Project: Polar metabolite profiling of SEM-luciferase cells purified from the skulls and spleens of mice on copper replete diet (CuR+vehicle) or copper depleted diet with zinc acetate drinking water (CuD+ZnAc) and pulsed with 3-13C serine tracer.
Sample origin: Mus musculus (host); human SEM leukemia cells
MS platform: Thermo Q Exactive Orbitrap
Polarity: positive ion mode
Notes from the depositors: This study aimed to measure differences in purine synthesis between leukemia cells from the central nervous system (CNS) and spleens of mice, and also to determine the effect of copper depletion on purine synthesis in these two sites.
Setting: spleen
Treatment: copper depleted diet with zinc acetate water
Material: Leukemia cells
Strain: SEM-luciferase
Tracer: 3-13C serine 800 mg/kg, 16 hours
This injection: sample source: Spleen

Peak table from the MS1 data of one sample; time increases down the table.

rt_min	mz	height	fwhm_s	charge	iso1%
0.11	129.138	8.5e4	11	-	-
0.13	388.250	8.4e4	6	-	-
0.15	163.075	9.0e4	14	-	-
0.15	184.169	8.0e4	8	-	-
0.17	216.156	9.0e4	14	-	-
0.21	135.080	1.2e5	88	-	-
0.21	129.065	9.7e4	11	-	-
0.21	179.034	9.7e4	18	-	-
0.21	240.176	9.5e4	9	-	-
0.21	136.075	8.7e4	5	-	-
0.25	359.188	8.2e4	12	-	-
0.27	448.264	1.1e5	6	-	-
0.27	215.180	1.0e5	15	-	-
0.27	439.357	8.5e4	7	-	-
0.27	354.136	8.2e4	14	-	-
0.29	504.330	1.1e5	11	-	-
0.31	651.437	1.0e5	12	-	-
0.31	811.573	9.1e4	16	-	-
0.33	228.210	8.1e4	12	-	-
0.35	99.091	1.2e5	50	-	-
0.35	183.137	9.9e4	25	-	-
0.35	220.130	8.3e4	7	-	-
0.35	116.126	7.1e4	15	-	-
0.37	647.481	2.0e5	97	-	-
0.37	440.918	1.4e5	36	-	-
0.37	302.221	1.0e5	20	-	-
0.37	182.080	1.0e5	27	-	-
0.37	196.132	9.4e4	16	-	-
0.37	311.257	9.1e4	12	-	-
0.37	433.306	9.1e4	35	-	-
0.37	301.078	9.0e4	8	-	-
0.37	259.081	8.1e4	19	-	-
0.39	360.294	1.1e5	14	-	-
0.39	328.161	1.0e5	20	-	-
0.39	518.223	9.7e4	8	-	-
0.39	184.169	8.7e4	6	-	-
0.39	140.106	8.4e4	14	-	-
0.39	89.071	8.0e4	16	-	-
0.39	196.169	7.8e4	14	-	-
0.41	252.153	7.8e4	9	-	-
0.43	388.250	9.1e4	16	-	-
0.43	762.564	8.8e4	6	-	-
0.43	266.165	8.5e4	11	-	-
0.43	354.971	7.8e4	13	-	-
0.43	142.086	7.7e4	23	-	-
0.45	344.299	1.0e5	21	-	-
0.45	374.271	1.0e5	7	-	-
0.45	213.096	8.3e4	19	-	-
0.47	139.987	9.4e4	12	-	-
0.47	303.227	9.2e4	50	-	-
0.47	814.432	8.1e4	13	-	-
0.47	274.157	7.9e4	11	-	-
0.48	269.203	1.2e5	28	-	-
0.48	272.214	1.0e5	16	-	-
0.48	110.071	9.9e4	14	-	-
0.48	250.886	9.6e4	54	-	-
0.48	130.086	9.2e4	16	-	-
0.48	228.119	7.1e4	15	-	-
0.48	298.116	6.9e4	6	-	-
0.50	152.106	9.9e4	55	-	-
0.50	445.309	9.5e4	26	-	-
0.50	299.062	9.4e4	25	-	-
0.50	411.335	8.4e4	12	-	-
0.50	483.379	8.0e4	22	-	-
0.52	413.362	1.0e5	39	-	-
0.54	147.080	9.0e4	16	-	-
0.54	299.150	7.9e4	25	-	-
0.58	152.081	1.4e5	26	-	-
0.58	432.255	1.3e5	28	-	-
0.58	143.081	1.2e5	50	-	-
0.58	675.643	1.1e5	23	-	-
0.58	313.106	9.9e4	18	-	-
0.58	368.149	9.3e4	26	-	-
0.58	230.135	8.9e4	9	-	-
0.58	163.075	7.6e4	12	-	-
0.60	313.273	1.4e5	41	-	-
0.60	238.175	1.1e5	26	-	-
0.60	216.156	1.0e5	32	-	-
0.60	124.039	1.0e5	45	-	-
0.60	458.282	9.7e4	22	-	-
0.60	282.269	8.7e4	23	-	-
0.60	255.094	8.7e4	14	-	-
0.62	117.065	1.4e5	11	-	-
0.62	312.264	1.1e5	22	-	-
0.62	115.050	1.1e5	51	-	-
0.62	193.108	9.9e4	11	-	-
0.62	340.332	9.8e4	16	-	-
0.62	375.303	8.0e4	25	-	-
0.62	173.164	7.9e4	6	-	-
0.62	142.086	7.8e4	11	-	-
0.62	132.101	7.6e4	19	-	-
0.62	178.985	7.5e4	11	-	-
0.64	472.334	1.1e5	37	-	-
0.66	504.330	1.9e5	68	-	-
0.66	448.264	9.5e4	18	-	-
0.66	299.150	9.4e4	49	-	-
0.66	282.106	8.9e4	14	-	-
0.66	492.375	8.8e4	7	-	-
0.68	340.866	1.1e5	53	-	-
0.68	123.116	9.2e4	19	-	-
0.68	129.138	8.8e4	12	-	-
0.70	278.238	2.9e5	48	-	-
0.70	522.218	1.3e5	56	-	-
0.70	72.162	1.1e5	90	-	-
0.70	651.438	9.0e4	26	-	-
0.70	393.271	8.5e4	11	-	-
0.70	735.539	8.1e4	11	-	-
0.70	382.323	7.1e4	7	-	-
0.72	421.313	1.1e5	39	-	-
0.72	168.065	1.0e5	36	-	-
0.72	278.111	1.0e5	11	-	-
0.72	283.181	1.0e5	35	-	-
0.74	420.296	1.1e5	16	-	-
0.74	476.277	8.8e4	25	-	-
0.76	256.148	9.1e4	14	-	-
0.76	282.269	8.8e4	20	-	-
0.78	125.090	1.8e5	6	-	-
0.78	200.127	1.2e5	82	-	-
0.78	758.537	9.4e4	33	-	-
0.78	340.332	8.6e4	6	-	-
0.80	174.112	1.0e5	26	-	-
0.80	152.034	9.7e4	29	-	-
0.80	144.157	9.2e4	12	-	-
0.80	309.215	8.9e4	30	-	-
0.82	234.913	3.3e5	96	-	-
0.82	236.160	9.2e4	22	-	-
0.82	238.139	8.3e4	13	-	-
0.82	753.487	8.3e4	33	-	-
0.82	170.153	8.2e4	11	-	-
0.82	184.169	8.0e4	23	-	-
0.82	212.126	8.0e4	11	-	-
0.82	240.176	7.9e4	11	-	-
0.82	163.075	7.8e4	7	-	-
0.84	98.071	5.2e5	8	-	-
0.84	163.097	1.8e5	12	-	-
0.84	179.092	1.6e5	13	-	-
0.84	150.102	1.4e5	12	-	-
0.84	139.086	1.3e5	8	-	-
0.84	148.086	1.2e5	12	-	-
0.84	117.065	1.2e5	9	-	-
0.84	110.071	1.1e5	12	-	-
0.84	333.286	1.0e5	40	-	-
0.84	814.431	8.9e4	12	-	-
0.84	197.153	7.4e4	13	-	-
0.84	123.116	7.1e4	6	-	-
0.86	196.096	9.0e4	21	-	-
0.88	312.114	1.1e5	26	-	-
0.88	140.106	8.0e4	27	-	-
0.89	182.080	1.2e5	14	-	-
0.89	138.102	9.2e4	14	-	-
0.89	328.161	8.8e4	7	-	-
0.89	198.112	7.4e4	8	-	-
0.91	512.252	7.4e4	11	-	-
0.93	147.080	9.8e4	29	-	-
0.93	397.180	8.5e4	6	-	-
0.93	185.091	8.2e4	12	-	-
0.95	86.060	9.2e4	46	-	-
0.95	240.155	8.3e4	28	-	-
0.95	224.161	7.7e4	11	-	-
0.97	527.401	1.0e5	43	-	-
0.97	354.971	7.6e4	12	-	-
0.97	216.976	6.8e4	9	-	-
0.99	377.307	1.2e5	62	-	-
0.99	648.371	1.1e5	55	-	-
0.99	215.180	9.8e4	15	-	-
0.99	208.131	8.1e4	5	-	-
1.03	99.055	1.2e5	21	-	-
1.03	75.093	1.0e5	32	-	-
1.03	309.215	8.1e4	11	-	-
1.05	228.155	1.0e5	44	-	-
1.05	680.400	9.3e4	37	-	-
1.05	173.136	8.9e4	18	-	-
1.05	142.086	8.7e4	20	-	-
1.05	139.987	8.7e4	21	-	-
1.05	360.221	8.7e4	30	-	-
1.07	137.082	4.9e5	4	-	-
1.07	163.097	4.1e5	8	-	-
1.07	97.076	4.0e5	5	-	-
1.07	151.097	3.7e5	5	-	-
1.07	145.097	3.5e5	6	-	-
1.07	154.097	3.4e5	5	-	-
1.07	152.081	2.8e5	5	-	-
1.07	207.122	2.8e5	13	-	-
1.07	138.066	2.2e5	20	-	-
1.07	127.086	1.8e5	78	-	-
1.07	95.060	1.3e5	6	-	-
1.07	230.135	1.2e5	51	-	-
1.07	155.081	1.1e5	7	-	-
1.07	284.285	8.9e4	11	-	-
1.07	114.066	8.7e4	16	-	-
1.07	299.062	7.1e4	11	-	-
1.09	301.078	1.0e5	37	-	-
1.09	413.362	1.0e5	11	-	-
1.09	120.044	8.0e4	21	-	-
1.11	282.106	1.2e5	49	-	-
1.13	174.127	1.2e5	33	-	-
1.17	213.097	8.5e4	11	-	-
1.17	465.348	7.9e4	6	-	-
1.19	78.955	1.7e5	82	-	-
1.19	156.990	9.5e4	9	-	-
1.19	433.306	8.0e4	15	-	-
1.19	137.096	7.8e4	12	-	-
1.21	325.206	1.1e5	28	-	-
1.21	221.014	9.0e4	28	-	-
1.21	150.112	8.7e4	7	-	-
1.21	753.376	8.5e4	11	-	-
1.21	259.081	7.1e4	9	-	-
1.21	208.131	6.9e4	9	-	-
1.23	702.503	9.4e4	27	-	-
1.23	284.285	8.9e4	25	-	-
1.25	250.886	1.2e5	14	-	-
1.25	99.091	1.1e5	22	-	-
1.25	149.059	8.3e4	13	-	-
1.25	354.136	7.6e4	7	-	-
1.27	229.175	8.3e4	9	-	-
1.28	437.320	9.9e4	9	-	-
1.28	179.060	7.4e4	14	-	-
1.30	298.335	2.7e5	52	-	-
1.30	517.322	1.6e5	61	-	-
1.30	128.106	1.1e5	67	-	-
1.30	230.243	1.0e5	25	-	-
1.30	196.096	9.3e4	25	-	-
1.30	328.161	7.8e4	8	-	-
1.32	137.082	3.7e5	5	-	-
1.32	151.097	3.6e5	11	-	-
1.32	149.081	2.5e5	11	-	-
1.32	449.340	9.6e4	22	-	-
1.32	301.077	9.4e4	14	-	-
1.32	143.081	8.9e4	18	-	-
1.32	75.093	8.6e4	8	-	-
1.34	142.086	1.0e5	22	-	-
1.34	210.111	9.4e4	15	-	-
1.36	119.081	2.4e5	28	-	-
1.36	408.286	1.7e5	58	-	-
1.36	193.143	9.4e4	18	-	-
1.36	346.242	8.8e4	22	-	-
1.38	522.218	1.1e5	32	-	-
1.38	272.214	9.6e4	15	-	-
1.40	376.299	1.1e5	30	-	-
1.40	188.127	1.0e5	29	-	-
1.40	136.075	7.9e4	11	-	-
1.40	216.156	7.7e4	14	-	-
1.42	128.118	4.9e5	12	-	-
1.42	153.113	2.0e5	14	-	-
1.42	658.475	1.4e5	83	-	-
1.42	448.207	9.9e4	47	-	-
1.42	238.175	9.1e4	8	-	-
1.42	284.197	8.8e4	14	-	-
1.42	196.132	7.9e4	21	-	-
1.44	334.281	1.1e5	12	-	-
1.44	173.136	1.0e5	18	-	-
1.44	328.991	9.6e4	12	-	-
1.44	244.083	9.2e4	18	-	-
1.44	170.153	8.6e4	16	-	-
1.44	284.187	8.2e4	23	-	-
1.44	112.112	7.6e4	11	-	-
1.46	147.091	1.2e5	67	-	-
1.46	369.328	1.2e5	11	-	-
1.46	277.190	1.1e5	58	-	-
1.46	302.221	8.0e4	18	-	-
1.46	137.096	7.7e4	8	-	-
1.46	460.393	7.1e4	13	-	-
1.48	103.086	3.5e5	20	-	-
1.48	125.090	3.4e5	16	-	-
1.48	371.143	3.3e5	82	1	29
1.48	385.159	1.9e5	47	-	-
1.48	518.223	1.3e5	68	-	-
1.48	115.050	1.1e5	8	-	-
1.48	126.127	1.1e5	25	-	-
1.48	326.291	9.2e4	28	-	-
1.48	124.039	8.5e4	42	-	-
1.50	435.194	1.3e5	74	-	-
1.50	386.143	8.8e4	9	-	-
1.50	392.294	8.6e4	15	-	-
1.50	168.065	7.8e4	8	-	-
1.54	120.044	1.0e5	12	-	-
1.54	95.060	9.7e4	22	-	-
1.54	198.112	9.1e4	12	-	-
1.54	753.487	8.9e4	11	-	-
1.54	259.081	7.1e4	11	-	-
1.56	357.130	2.6e5	69	-	-
1.56	301.129	1.3e5	48	-	-
1.56	483.379	1.3e5	65	-	-
1.56	102.091	8.7e4	21	-	-
1.56	289.264	8.3e4	14	-	-
1.56	243.201	8.2e4	16	-	-
1.56	173.164	8.1e4	25	-	-
1.56	156.990	7.8e4	6	-	-
1.58	180.174	9.7e4	19	-	-
1.58	163.075	9.5e4	18	-	-
1.58	374.344	7.7e4	9	-	-
1.62	149.059	8.3e4	12	-	-
1.65	126.102	5.0e5	10	-	-
1.65	115.086	1.9e5	44	-	-
1.65	138.102	1.7e5	8	-	-
1.65	796.510	1.2e5	83	-	-
1.67	909.518	4.1e5	18	1	47
1.67	836.514	3.6e5	18	1	66
1.67	810.496	2.8e5	6	1	53
1.67	675.642	2.5e5	20	-	-
1.67	902.548	2.3e5	12	1	55
1.67	840.543	2.3e5	16	1	60
1.67	461.332	1.6e5	45	-	-
1.67	784.481	1.5e5	8	-	-
1.67	577.485	1.2e5	5	-	-
1.67	312.264	9.7e4	50	-	-
1.69	880.562	3.0e5	14	1	61
1.69	887.536	2.9e5	17	1	63
1.69	603.499	2.1e5	8	-	-
1.69	340.332	1.7e5	13	-	-
1.69	762.498	1.5e5	5	-	-
1.69	452.369	1.4e5	28	-	-
1.71	834.496	1.8e5	9	-	-
1.71	930.398	1.6e5	6	-	-
1.73	792.521	2.9e5	23	1	54
1.73	533.317	1.9e5	6	-	-
1.73	749.499	1.7e5	6	-	-
1.73	457.295	1.6e5	6	-	-
1.75	443.279	4.6e5	16	-	-
1.75	902.367	3.4e5	12	-	-
1.75	429.264	3.2e5	21	-	-
1.75	520.322	2.7e5	6	-	-
1.75	718.504	2.2e5	16	-	-
1.75	774.509	2.2e5	15	-	-
1.75	943.396	1.7e5	6	-	-
1.77	728.525	4.6e5	29	1	52
1.77	836.587	4.3e5	16	1	64
1.77	764.490	3.9e5	27	-	-
1.77	466.146	3.9e5	9	-	-
1.77	700.494	3.7e5	27	-	-
1.77	894.949	3.5e5	20	-	-
1.77	716.489	3.4e5	18	-	-
1.77	719.312	3.1e5	10	-	-
1.77	792.560	2.9e5	8	-	-
1.77	541.083	2.7e5	20	-	-
1.77	780.558	2.6e5	27	-	-
1.77	815.663	2.6e5	9	-	-
1.77	730.504	2.1e5	8	-	-
1.79	832.553	4.4e5	17	1	56
1.79	746.534	4.1e5	24	1	49
1.79	830.538	3.6e5	16	1	57
1.79	718.541	3.5e5	21	1	72
1.79	702.507	3.4e5	33	-	-
1.79	644.460	2.2e5	12	-	-
1.79	297.231	1.9e5	20	-	-
1.79	84.509	1.8e5	7	-	-
1.81	330.250	5.4e5	31	-	-
1.81	811.635	5.4e5	22	1	63
1.81	237.108	5.1e5	14	-	-
1.81	616.429	4.6e5	14	-	-
1.81	780.521	4.4e5	21	-	-
1.81	255.116	4.4e5	10	-	-
1.81	221.114	4.1e5	20	-	-
1.81	424.988	4.0e5	21	-	-
1.81	295.179	4.0e5	22	-	-
1.81	512.383	3.9e5	28	-	-
1.81	209.115	3.7e5	22	-	-
1.81	357.198	3.7e5	16	-	-
1.81	483.034	3.6e5	21	-	-
1.81	556.408	3.5e5	23	-	-
1.81	370.313	3.4e5	40	-	-
1.81	358.279	3.2e5	31	-	-
1.81	748.495	3.0e5	24	-	-
1.81	426.347	2.9e5	81	-	-
1.81	600.433	2.9e5	24	-	-
1.81	384.255	2.8e5	22	-	-
1.81	660.455	2.8e5	10	-	-
1.81	437.286	2.5e5	6	-	-
1.81	730.540	2.5e5	12	-	-
1.81	439.327	2.4e5	13	-	-
1.81	326.364	2.4e5	59	-	-
1.81	450.281	2.3e5	5	-	-
1.81	342.284	2.2e5	6	-	-
1.81	854.544	1.7e5	9	-	-
1.83	468.360	5.3e5	21	-	-
1.83	382.276	4.9e5	21	-	-
1.83	335.265	4.7e5	21	-	-
1.83	293.165	4.5e5	21	-	-
1.83	125.082	4.1e5	18	-	-
1.83	392.234	3.7e5	14	-	-
1.83	317.159	3.4e5	8	-	-
1.83	344.227	3.4e5	24	-	-
1.83	115.075	2.4e5	12	-	-
1.83	153.113	2.4e5	15	-	-
1.83	413.372	2.3e5	32	-	-
1.83	776.526	2.3e5	16	-	-
1.83	370.204	2.3e5	10	-	-
1.83	332.265	2.2e5	14	-	-
1.83	438.947	2.2e5	13	-	-
1.83	354.211	2.2e5	8	-	-
1.83	766.542	2.0e5	9	-	-
1.83	372.255	2.0e5	17	-	-
1.83	219.054	1.8e5	15	-	-
1.85	326.994	5.1e5	24	-	-
1.85	814.656	4.5e5	27	-	-
1.85	343.171	4.4e5	10	-	-
1.85	283.181	2.2e5	21	-	-
1.85	790.503	2.1e5	13	-	-
1.85	546.366	2.1e5	13	-	-
1.85	914.933	2.0e5	16	-	-
